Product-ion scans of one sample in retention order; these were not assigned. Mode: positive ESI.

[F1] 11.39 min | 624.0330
mz,intensity
289.943,14
291.939,11
331.953,19
333.947,10
393.969,36
413.976,19
415.969,25
455.986,25
475.992,35
477.989,51
540.004,122
541.006,20
558.015,36
622.029,999
624.031,24

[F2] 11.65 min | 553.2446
mz,intensity
140.995,94
169.023,110
171.003,94
171.135,94
188.074,95
209.074,131
215.016,99
218.084,106
224.983,97
247.233,95
252.930,103
263.129,209
269.926,104
286.805,97
300.962,108
301.953,101
306.937,117
310.016,99
322.786,95
322.950,124
366.724,113
371.268,103
380.044,95
397.123,115
409.100,95
512.220,126
551.338,104
553.244,999

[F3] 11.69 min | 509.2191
mz,intensity
104.112,45
147.056,41
154.001,51
157.013,39
157.100,44
175.063,40
176.069,46
185.009,41
189.005,42
201.896,41
209.065,44
209.983,39
226.037,41
229.216,45
229.981,39
256.992,47
327.230,41
336.193,44
339.181,95
342.782,49
366.968,49
373.032,42
395.346,50
401.222,39
423.117,40
433.392,41
495.458,45
509.220,999

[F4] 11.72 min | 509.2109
mz,intensity
113.001,100
114.035,75
141.018,91
155.951,95
167.041,92
169.028,75
175.013,91
215.004,80
252.973,89
272.925,86
276.304,85
297.783,85
302.947,82
325.153,88
327.206,80
327.714,86
339.289,86
350.299,88
357.076,80
362.195,83
376.767,83
377.728,91
394.850,82
395.339,92
422.779,86
449.948,83
506.474,108
509.209,999

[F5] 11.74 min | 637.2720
mz,intensity
80.886,38
147.108,62
159.075,40
163.007,37
211.040,32
239.035,47
260.990,67
295.095,83
337.006,452
338.009,91
393.066,451
393.113,32
393.161,35
394.069,104
405.958,35
411.070,37
469.096,147
470.098,80
525.152,463
525.220,34
526.156,128
526.227,37
527.148,61
564.403,34
581.213,999
582.214,426
583.222,109
637.273,350

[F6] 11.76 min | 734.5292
mz,intensity
70.942,27
124.990,40
184.063,999
184.861,25
185.066,130
186.070,30
245.980,23
266.950,28
308.110,25
338.261,31
350.295,29
395.794,31
407.333,25
422.205,28
466.209,27
470.968,26
477.031,25
487.375,25
514.623,23
584.363,26
621.243,23
633.786,26
637.128,28
637.277,25
676.367,23
689.514,29
694.654,26
700.192,23

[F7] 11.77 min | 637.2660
mz,intensity
105.062,13
133.092,15
147.109,140
161.122,13
163.006,29
189.152,23
227.034,16
239.031,87
240.032,13
260.974,16
295.090,26
306.999,12
337.003,350
338.006,42
351.152,15
393.062,392
394.065,86
413.027,14
449.128,20
469.087,99
470.094,22
525.148,418
526.150,96
527.152,23
581.207,999
582.210,297
583.214,66
637.267,306

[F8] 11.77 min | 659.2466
mz,intensity
102.065,22
131.947,31
136.060,18
154.963,18
184.012,16
235.190,17
244.213,16
263.112,16
301.117,17
335.237,17
346.977,18
351.230,18
353.222,33
391.136,28
493.767,17
496.040,18
510.029,18
520.269,17
521.499,16
582.241,17
583.211,31
584.198,24
599.950,19
616.786,16
638.262,28
639.262,21
648.551,19
659.246,999

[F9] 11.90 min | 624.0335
mz,intensity
274.932,12
289.942,16
291.940,11
331.952,22
351.958,15
373.965,11
393.970,37
413.977,20
415.971,24
455.986,27
475.992,32
477.988,69
540.005,150
541.007,17
558.014,51
622.029,999
624.031,27

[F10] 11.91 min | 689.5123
mz,intensity
131.069,78
168.063,87
169.206,89
175.137,101
277.225,71
282.271,71
289.693,71
310.951,86
335.210,84
349.226,75
352.999,72
359.822,87
360.282,133
384.693,81
413.251,75
447.984,92
474.210,81
487.061,80
495.281,89
520.032,75
589.964,72
621.436,74
622.024,75
629.435,98
648.219,86
664.331,83
687.106,107
689.512,999

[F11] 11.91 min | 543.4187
mz,intensity
93.018,93
137.062,95
144.070,109
149.933,107
151.092,139
151.148,105
158.966,162
187.003,90
220.956,95
224.158,91
256.025,102
260.006,95
285.816,93
295.911,116
313.163,90
323.835,105
351.887,98
355.757,90
357.176,112
385.282,160
422.700,104
427.848,109
440.026,90
462.236,100
478.326,107
479.801,91
504.337,98
543.421,999

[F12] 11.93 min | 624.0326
mz,intensity
289.942,14
331.953,20
351.958,19
353.955,11
393.969,38
395.967,13
413.976,25
415.973,25
455.985,36
475.992,36
477.987,70
540.005,142
541.007,23
558.014,46
622.029,999
624.032,26

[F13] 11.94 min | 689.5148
mz,intensity
118.969,80
135.082,96
138.092,93
159.986,98
176.991,90
184.071,85
248.984,77
252.080,88
332.780,80
338.113,95
349.970,91
351.161,98
427.918,77
433.218,101
438.443,88
441.010,82
457.283,93
495.042,96
519.140,103
539.144,90
609.434,82
611.236,80
618.615,80
620.614,82
630.667,117
649.424,87
659.008,109
689.513,999

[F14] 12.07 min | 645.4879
mz,intensity
129.972,110
180.136,74
184.068,82
195.169,74
203.983,82
226.010,93
296.876,87
304.268,77
309.991,102
311.817,77
341.227,80
344.137,76
389.727,82
446.256,111
466.876,89
498.210,76
510.319,77
510.369,86
512.959,83
520.636,80
523.270,80
531.684,76
543.676,77
560.349,95
591.157,89
641.421,79
642.902,80
645.490,999

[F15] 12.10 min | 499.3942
mz,intensity
115.959,108
148.099,105
184.074,185
194.013,92
197.056,92
212.992,125
231.131,117
232.911,117
259.997,94
271.162,84
286.963,99
318.952,94
322.968,85
327.895,89
336.018,91
342.786,87
348.722,85
361.252,89
363.034,113
369.039,98
369.353,98
370.350,85
391.688,84
393.724,140
415.226,94
416.856,138
494.370,91
499.395,999

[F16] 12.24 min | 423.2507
mz,intensity
145.014,190
156.978,420
157.014,220
158.995,537
160.991,193
167.034,262
169.055,190
170.995,452
172.991,159
173.008,999
174.990,346
177.005,311
178.009,169
185.010,421
187.026,300
189.005,447
191.003,287
195.065,207
198.999,252
199.025,279
200.993,158
203.020,160
209.081,162
227.057,168
339.178,158
341.199,249
343.193,196
359.212,393

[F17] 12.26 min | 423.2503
mz,intensity
131.000,377
141.019,213
143.000,234
145.016,363
147.010,198
156.980,254
157.014,298
158.994,499
167.036,359
170.994,249
172.989,215
173.011,414
174.989,599
176.987,401
178.990,193
181.052,361
184.987,346
185.010,698
187.025,210
189.004,999
199.024,210
203.021,273
209.083,236
213.038,292
341.201,538
342.202,217
343.197,224
359.210,313

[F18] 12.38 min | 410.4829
mz,intensity
100.971,86
109.106,95
115.969,75
121.966,76
124.967,76
130.984,75
131.016,75
135.935,98
141.100,87
145.002,83
149.030,82
157.000,83
161.990,88
163.025,79
167.036,82
180.895,93
184.083,78
187.975,79
213.045,87
214.256,169
217.018,87
223.107,93
242.292,184
299.140,78
321.822,82
323.940,103
369.440,75
410.483,999

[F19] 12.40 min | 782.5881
mz,intensity
104.109,81
123.119,81
138.057,130
144.108,106
146.987,232
169.017,103
184.078,999
185.081,169
186.078,144
301.140,88
331.035,81
351.264,84
363.193,81
389.311,88
418.737,84
422.079,89
479.002,83
588.148,80
598.549,111
599.531,138
600.524,83
631.644,94
695.416,88
719.210,80
723.505,264
724.511,144
780.543,87
782.580,332

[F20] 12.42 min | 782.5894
mz,intensity
124.977,74
146.986,297
184.079,999
185.084,184
233.235,72
264.276,58
311.281,62
339.289,59
346.888,61
367.384,59
388.313,61
399.811,67
423.074,87
438.774,63
500.265,63
520.540,61
575.500,62
577.532,139
578.531,73
599.514,229
600.525,72
644.012,70
646.658,61
680.129,61
715.523,59
723.521,116
725.524,80
782.593,221

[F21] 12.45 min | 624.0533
mz,intensity
290.938,11
331.965,21
393.984,32
413.988,32
415.986,22
456.003,26
476.010,32
478.004,52
540.023,125
541.026,16
558.034,42
622.050,999
624.053,26

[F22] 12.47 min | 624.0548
mz,intensity
331.964,16
351.972,14
353.966,10
393.984,40
395.982,11
413.989,23
415.987,20
456.003,24
457.998,11
476.010,39
478.005,49
540.024,155
541.028,18
558.035,48
622.051,999
624.055,25

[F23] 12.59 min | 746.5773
mz,intensity
95.085,97
125.005,92
135.132,134
138.053,114
166.169,83
169.081,87
184.074,999
185.081,92
212.992,85
241.109,86
265.260,182
307.166,79
308.308,155
311.319,82
339.302,82
351.280,76
353.814,93
371.740,101
475.120,76
525.009,103
576.405,92
588.629,107
605.552,595
605.668,107
606.558,110
607.562,87
608.195,79
621.548,82

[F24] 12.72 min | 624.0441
mz,intensity
269.942,10
289.947,13
290.931,10
291.944,11
331.958,20
351.967,10
393.977,31
413.984,22
415.979,17
455.995,30
476.001,28
477.998,60
540.015,123
541.016,16
558.026,44
622.041,999
624.044,30

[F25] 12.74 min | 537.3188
mz,intensity
103.076,104
133.086,108
198.097,144
199.976,144
205.167,112
226.134,137
234.971,104
254.061,106
270.961,116
284.816,133
285.079,135
303.144,104
308.239,104
310.967,104
310.995,112
313.011,114
326.984,106
365.085,118
387.740,106
421.099,142
428.329,108
431.098,169
437.989,110
453.165,139
463.421,116
472.973,129
491.255,114
537.323,999

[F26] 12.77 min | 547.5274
mz,intensity
59.898,50
87.945,55
109.105,82
130.981,55
163.150,55
179.002,49
181.160,45
181.779,56
182.191,68
185.891,54
189.015,48
193.908,56
196.946,51
209.211,54
210.188,999
211.192,181
227.216,315
228.222,53
281.289,62
285.986,46
299.095,47
343.105,61
369.191,52
402.321,46
416.738,50
496.468,59
530.506,92
545.469,110

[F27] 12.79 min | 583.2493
mz,intensity
132.102,32
142.002,31
149.035,44
184.080,25
201.999,27
221.022,25
234.127,33
238.902,28
245.937,40
285.277,27
287.952,29
288.979,31
292.901,28
321.928,41
329.252,34
342.770,26
352.039,35
353.069,26
413.269,28
447.357,27
456.001,33
476.005,44
484.095,26
499.297,33
520.427,38
550.773,26
558.023,131
583.250,999

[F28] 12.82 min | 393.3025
mz,intensity
109.101,103
115.968,78
116.968,76
118.988,72
119.877,73
131.003,106
141.001,94
143.006,76
147.001,78
149.027,999
150.029,228
158.997,158
167.038,107
170.998,106
173.015,159
174.994,99
179.039,101
185.014,105
195.022,73
213.050,79
225.098,78
259.090,81
268.128,111
279.166,83
306.145,96
313.165,106
346.826,85
393.304,122

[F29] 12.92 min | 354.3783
mz,intensity
115.963,94
117.958,51
125.101,75
130.122,59
134.095,54
145.141,59
148.091,78
158.153,55
161.099,55
172.177,58
176.982,57
179.998,55
181.101,58
184.074,139
190.137,68
191.959,59
198.973,54
212.164,55
230.150,59
236.093,56
263.074,57
279.099,51
284.299,612
285.302,137
291.888,58
298.314,63
352.378,73
354.379,999

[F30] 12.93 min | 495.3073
mz,intensity
104.010,99
104.107,110
109.101,104
115.965,88
125.003,88
136.978,85
184.075,350
185.080,105
186.026,117
191.100,109
239.080,85
268.939,86
282.921,91
287.102,94
313.981,101
349.061,93
351.252,101
357.704,83
363.199,93
367.031,89
367.805,86
379.264,85
409.702,201
421.245,94
424.712,86
436.513,88
478.461,91
495.306,999

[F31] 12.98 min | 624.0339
mz,intensity
331.953,24
351.960,16
353.953,13
393.969,31
413.976,22
415.970,22
455.986,28
475.993,33
477.988,65
540.004,123
541.007,18
558.015,40
622.029,999
624.032,25

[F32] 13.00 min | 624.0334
mz,intensity
331.953,13
351.960,13
393.968,31
413.976,21
415.970,16
455.987,27
475.993,27
477.988,48
540.005,121
541.005,19
558.015,47
622.029,999
624.032,30

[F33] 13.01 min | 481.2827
mz,intensity
98.984,68
111.118,122
132.983,71
162.905,93
177.049,71
184.984,70
187.038,80
195.063,80
201.123,82
218.907,66
263.044,71
283.960,71
290.110,94
294.207,77
301.135,77
310.305,86
340.310,105
341.172,74
341.308,173
348.169,85
374.112,94
378.299,82
400.048,86
403.774,83
442.326,83
451.267,70
479.401,88
481.282,999

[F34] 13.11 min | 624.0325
mz,intensity
287.948,11
289.943,13
290.925,10
331.953,31
351.959,16
353.955,10
393.970,34
413.976,24
415.971,17
455.987,33
475.993,43
477.989,62
540.005,129
541.004,25
558.014,54
622.029,999
624.030,27

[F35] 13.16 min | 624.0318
mz,intensity
274.930,10
289.943,13
331.953,18
351.959,15
393.970,34
413.975,23
415.971,19
455.985,33
457.986,11
475.993,25
477.987,51
540.005,131
541.008,17
558.015,43
622.029,999
624.030,24

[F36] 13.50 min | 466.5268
mz,intensity
130.994,73
136.062,85
155.037,103
162.905,114
169.021,82
184.118,72
184.887,79
185.011,72
187.004,73
189.018,82
214.246,79
215.174,78
215.250,73
225.053,73
231.089,90
256.808,82
265.115,91
282.809,68
283.214,93
298.344,94
302.820,69
312.323,90
323.147,68
333.230,98
338.848,68
390.261,68
422.140,91
466.527,999

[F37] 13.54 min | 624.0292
mz,intensity
331.950,23
351.957,14
393.967,40
413.974,21
415.968,24
455.983,32
475.989,38
477.984,54
540.001,137
541.004,13
558.011,46
622.024,999
624.027,22

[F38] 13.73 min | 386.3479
mz,intensity
109.107,61
128.107,68
129.063,61
142.161,55
147.957,65
150.943,59
153.006,56
156.137,70
157.088,71
161.910,67
164.151,50
179.018,76
184.891,63
206.199,56
215.133,55
231.165,60
253.105,65
274.783,49
301.213,50
322.317,62
324.287,57
325.135,52
341.174,52
343.182,51
356.300,59
371.331,58
384.189,57
386.345,999

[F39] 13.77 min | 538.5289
mz,intensity
184.895,11
252.272,108
253.279,18
256.267,20
257.268,16
264.273,999
265.276,222
266.279,30
282.283,179
283.288,45
284.297,20
490.500,14
502.511,17
520.517,49
521.519,19
535.332,15

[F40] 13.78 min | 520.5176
mz,intensity
91.059,41
121.103,44
125.099,40
135.122,53
151.819,41
164.098,37
169.029,37
183.175,42
191.904,34
196.765,40
210.071,33
216.073,38
239.241,39
247.242,34
252.274,96
253.276,47
256.291,35
262.836,39
264.274,999
265.276,210
266.281,52
282.286,130
283.285,113
284.824,41
302.180,37
441.804,33
442.101,35
465.370,33

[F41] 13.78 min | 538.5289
mz,intensity
252.272,131
253.274,21
256.267,18
264.273,999
265.276,217
266.277,12
282.284,179
283.287,39
490.507,11
502.506,16
520.517,37

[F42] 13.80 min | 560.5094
mz,intensity
105.073,103
123.120,98
124.091,99
141.054,116
146.912,75
153.039,78
158.963,91
162.047,108
162.903,103
184.890,148
191.957,78
208.013,93
223.137,104
271.138,77
277.148,86
329.217,101
342.792,119
350.003,91
358.793,91
365.260,129
380.075,109
380.959,103
393.227,117
419.233,88
431.272,85
515.190,77
525.342,93
560.514,999

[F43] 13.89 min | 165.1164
mz,intensity
103.054,44
105.898,63
107.049,63
109.080,76
120.086,62
122.076,88
123.080,231
123.095,82
124.089,999
125.095,82
126.089,66
131.965,70
132.070,43
135.054,63
148.089,176
151.065,63

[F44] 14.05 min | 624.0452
mz,intensity
289.951,18
331.961,15
351.969,13
353.960,11
393.979,32
413.984,22
415.981,26
455.997,26
476.002,26
477.998,63
540.017,135
541.019,21
558.027,45
622.042,999
624.046,31

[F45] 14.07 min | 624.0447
mz,intensity
269.941,11
289.949,11
291.942,13
309.957,11
311.949,10
331.962,20
351.965,18
393.978,34
413.983,21
415.980,16
455.995,23
476.003,40
477.998,64
540.017,126
541.020,26
558.028,41
622.042,999
624.042,35

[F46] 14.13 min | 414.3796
mz,intensity
150.061,84
159.088,90
163.849,128
168.897,86
192.150,130
199.081,98
224.110,133
227.033,73
242.156,61
246.178,102
249.090,94
255.138,63
259.189,80
298.279,86
307.682,75
313.227,88
328.270,84
337.102,69
345.242,102
355.736,92
371.154,149
371.235,67
395.336,86
398.342,67
399.191,90
412.324,92
412.368,96
414.379,999

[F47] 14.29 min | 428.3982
mz,intensity
111.125,36
153.030,53
158.969,63
175.152,55
176.993,33
179.067,33
185.007,38
225.129,32
246.185,38
259.170,34
268.820,33
276.124,53
315.200,33
325.219,42
325.256,32
326.235,41
327.151,39
331.339,56
337.143,33
343.232,39
344.128,32
385.249,39
387.969,39
412.187,51
413.375,35
426.290,38
426.774,48
428.397,999

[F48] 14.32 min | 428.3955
mz,intensity
126.066,47
132.103,65
135.119,47
148.040,55
155.027,61
158.967,88
160.040,53
195.110,47
207.249,61
209.090,44
231.200,45
258.834,59
259.119,53
260.095,45
284.128,45
287.175,69
298.120,49
302.246,48
315.200,86
325.162,72
328.727,43
332.334,43
366.406,59
381.356,46
391.146,49
412.362,55
426.153,50
428.395,999

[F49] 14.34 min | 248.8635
mz,intensity
97.079,61
107.063,64
124.089,999
125.093,95
134.985,78
136.089,84
137.969,72
140.119,77
148.091,180
149.088,99
151.998,70
158.990,63
165.116,87
166.113,86
189.114,70
190.078,72
191.024,75
207.168,89
247.099,80

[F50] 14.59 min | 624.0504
mz,intensity
212.922,12
287.954,14
292.929,12
311.950,13
331.961,16
333.955,16
351.967,20
373.971,14
393.981,21
413.982,31
415.978,34
456.002,24
457.993,12
476.006,37
478.001,74
479.001,13
540.018,114
542.024,12
558.031,54
622.045,999
624.046,30

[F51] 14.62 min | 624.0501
mz,intensity
126.000,10
186.969,11
248.984,12
250.917,12
289.951,12
291.947,15
311.955,16
331.962,16
332.944,12
351.970,12
352.955,10
353.961,14
393.981,30
413.990,41
415.982,11
456.000,20
457.991,13
476.007,33
477.998,60
540.019,105
541.020,23
558.029,35
559.028,12
622.046,999
622.169,12
624.050,37

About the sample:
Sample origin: Homo sapiens
MS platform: maXis
Method: aqueous extract, maXis
Material: gastrointestinal mucosal biopsy or stool
Project: Human dataset
